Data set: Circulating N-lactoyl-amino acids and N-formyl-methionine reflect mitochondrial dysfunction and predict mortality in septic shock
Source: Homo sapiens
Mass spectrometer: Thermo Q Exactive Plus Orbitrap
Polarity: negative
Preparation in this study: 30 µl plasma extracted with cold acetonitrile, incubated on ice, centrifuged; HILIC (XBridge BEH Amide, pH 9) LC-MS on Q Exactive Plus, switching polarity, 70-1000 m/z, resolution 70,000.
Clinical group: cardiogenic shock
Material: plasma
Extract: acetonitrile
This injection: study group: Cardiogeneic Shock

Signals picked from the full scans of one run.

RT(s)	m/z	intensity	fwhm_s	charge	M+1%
87	158.061	3.0e7	5	1	11
87	173.987	2.1e7	6	1	5
87	199.171	1.5e7	5	1	13
87	188.003	4.1e6	6	1	6
87	129.056	4.1e6	5	1	7
87	144.046	2.9e6	7	1	11
87	146.025	1.9e6	4	-	-
87	172.992	8.0e5	10	-	-
89	224.062	2.5e6	5	2	20
89	197.155	1.4e6	5	1	14
89	295.228	9.4e5	6	1	21
89	297.244	8.0e5	5	1	19
90	171.139	6.7e6	5	1	11
90	115.040	6.1e6	8	1	5
90	101.061	3.9e6	13	1	5
90	864.577	1.8e6	6	1	54
90	866.592	1.2e6	7	1	51
90	257.176	1.1e6	7	1	15
90	73.030	9.9e5	43	-	-
91	181.992	5.4e7	7	1	8
91	840.577	4.0e6	7	1	50
91	421.224	1.5e6	6	1	27
91	868.608	1.4e6	7	1	58
91	183.139	7.9e5	7	-	-
92	293.177	1.2e7	7	1	18
92	137.025	2.9e6	7	1	8
92	157.087	2.0e6	7	1	8
92	842.591	2.0e6	8	1	52
92	192.981	1.4e6	8	1	7
92	748.530	1.3e6	6	1	44
92	746.514	9.3e5	6	1	47
92	236.106	8.2e5	7	1	14
93	816.578	6.3e6	7	1	52
93	766.540	2.4e6	5	1	46
93	762.509	2.0e6	5	1	46
93	283.109	1.8e6	7	1	17
93	738.509	1.6e6	6	1	51
93	169.124	1.6e6	7	1	9
93	844.608	1.6e6	8	1	42
93	764.524	1.5e6	5	1	50
93	722.514	1.1e6	5	1	42
93	750.545	1.1e6	5	1	50
94	157.124	4.2e6	6	1	11
94	216.034	9.8e5	7	1	10
94	742.540	9.3e5	5	1	42
94	180.103	9.0e5	5	1	14
94	165.092	8.1e5	4	-	-
94	799.562	7.9e5	7	1	47
96	185.118	3.2e6	6	1	11
96	167.035	2.9e6	5	1	9
96	187.134	2.6e6	6	1	9
96	143.071	1.5e6	6	1	7
97	143.108	1.1e7	5	1	9
97	165.092	5.3e6	4	1	10
97	82.954	1.8e6	6	-	-
97	885.551	1.4e6	5	1	55
97	107.050	1.2e6	5	-	-
97	380.118	1.0e6	5	-	-
98	129.056	6.8e7	4	1	8
98	210.068	2.5e6	5	1	12
98	394.133	1.5e6	5	1	20
99	182.046	1.8e6	12	1	9
101	582.379	6.2e6	6	1	33
101	602.347	1.7e6	6	1	35
101	565.363	9.3e5	6	1	27
101	563.347	8.9e5	6	1	29
103	554.348	3.1e7	6	1	29
103	578.347	9.3e6	6	1	30
103	580.363	5.6e6	6	1	30
103	537.332	4.8e6	6	1	28
103	561.332	1.3e6	6	1	32
103	254.623	8.0e5	6	2	28
104	557.321	1.7e6	6	1	25
104	480.310	1.3e6	6	1	28
104	500.279	1.2e6	6	1	28
104	255.631	9.9e5	6	2	34
104	146.966	9.2e5	7	-	-
104	478.295	8.6e5	6	1	24
106	476.279	1.3e6	7	1	25
107	130.059	3.9e6	10	-	-
110	179.058	8.1e6	12	1	8
110	146.966	2.0e6	7	-	-
112	87.009	2.5e6	13	1	3
112	90.019	1.8e6	12	-	-
115	211.084	1.2e6	12	1	9
116	141.017	1.9e6	38	-	-
117	115.040	1.5e7	13	1	5
117	391.286	1.4e6	24	1	28
117	254.982	9.7e5	7	1	6
119	151.040	1.3e6	22	1	8
122	222.992	7.9e5	16	-	-
123	78.919	5.6e7	5	-	-
123	160.843	5.5e6	4	-	-
123	178.844	1.4e6	30	-	-
124	471.212	8.7e5	15	1	23
125	180.827	4.7e6	6	-	-
125	142.917	4.1e6	20	1	2
125	80.914	9.2e5	5	-	-
127	78.919	1.2e8	4	-	-
127	80.919	1.1e6	14	-	-
